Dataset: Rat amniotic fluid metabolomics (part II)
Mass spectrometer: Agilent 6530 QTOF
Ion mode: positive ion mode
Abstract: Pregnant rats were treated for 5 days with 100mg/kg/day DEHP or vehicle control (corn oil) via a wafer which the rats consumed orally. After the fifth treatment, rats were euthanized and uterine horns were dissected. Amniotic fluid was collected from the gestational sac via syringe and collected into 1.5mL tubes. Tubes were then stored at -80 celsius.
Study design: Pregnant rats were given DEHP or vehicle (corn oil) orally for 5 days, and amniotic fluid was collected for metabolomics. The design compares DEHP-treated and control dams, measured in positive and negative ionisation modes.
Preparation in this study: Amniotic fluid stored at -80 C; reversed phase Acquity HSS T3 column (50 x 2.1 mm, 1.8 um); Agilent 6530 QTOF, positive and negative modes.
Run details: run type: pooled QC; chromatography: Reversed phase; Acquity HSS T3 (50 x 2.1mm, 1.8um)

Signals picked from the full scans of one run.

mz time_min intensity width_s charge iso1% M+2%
843.604 23.16 1.2e4 6 - - -
309.244 23.16 6.4e3 2 - - -
503.399 23.16 5.8e3 4 - - -
421.251 23.16 5.4e3 4 - - -
873.611 23.16 4.9e3 2 - - -
731.477 23.17 1.9e4 4 1 50 54
633.443 23.17 1.6e4 5 1 44 -
575.465 23.17 1.4e4 4 1 43 -
431.348 23.17 1.4e4 3 1 32 -
357.255 23.17 1.4e4 3 2 42 -
641.471 23.17 1.2e4 3 1 39 -
543.401 23.17 1.2e4 6 1 39 -
561.410 23.17 1.0e4 3 - - -
560.404 23.17 1.0e4 3 - - -
525.392 23.17 8.8e3 7 1 39 -
880.566 23.17 8.8e3 4 1 55 -
519.239 23.17 7.9e3 4 - - -
639.452 23.17 6.6e3 4 1 44 -
541.373 23.17 6.2e3 5 1 47 -
697.502 23.17 5.8e3 5 1 50 -
499.376 23.17 5.6e3 5 - - -
483.346 23.17 5.2e3 3 - - -
892.689 23.17 4.2e3 3 - - -
162.117 23.17 4.2e3 3 - - -
997.768 23.17 4.1e3 3 1 71 -
771.524 23.17 4.0e3 4 - - -
795.536 23.17 4.0e3 8 - - -
844.557 23.18 2.8e4 3 - - -
613.419 23.18 1.7e4 3 - - -
382.228 23.18 1.6e4 4 1 31 43
615.453 23.18 1.5e4 3 1 43 -
435.381 23.18 1.3e4 3 - - -
601.475 23.18 1.1e4 10 - - -
369.232 23.18 1.1e4 3 - - -
591.457 23.18 9.0e3 4 1 36 -
847.576 23.18 8.1e3 4 1 77 -
417.752 23.18 7.7e3 4 2 51 -
719.520 23.18 7.7e3 4 - - -
864.573 23.18 6.9e3 3 - - -
929.716 23.18 6.6e3 3 1 64 -
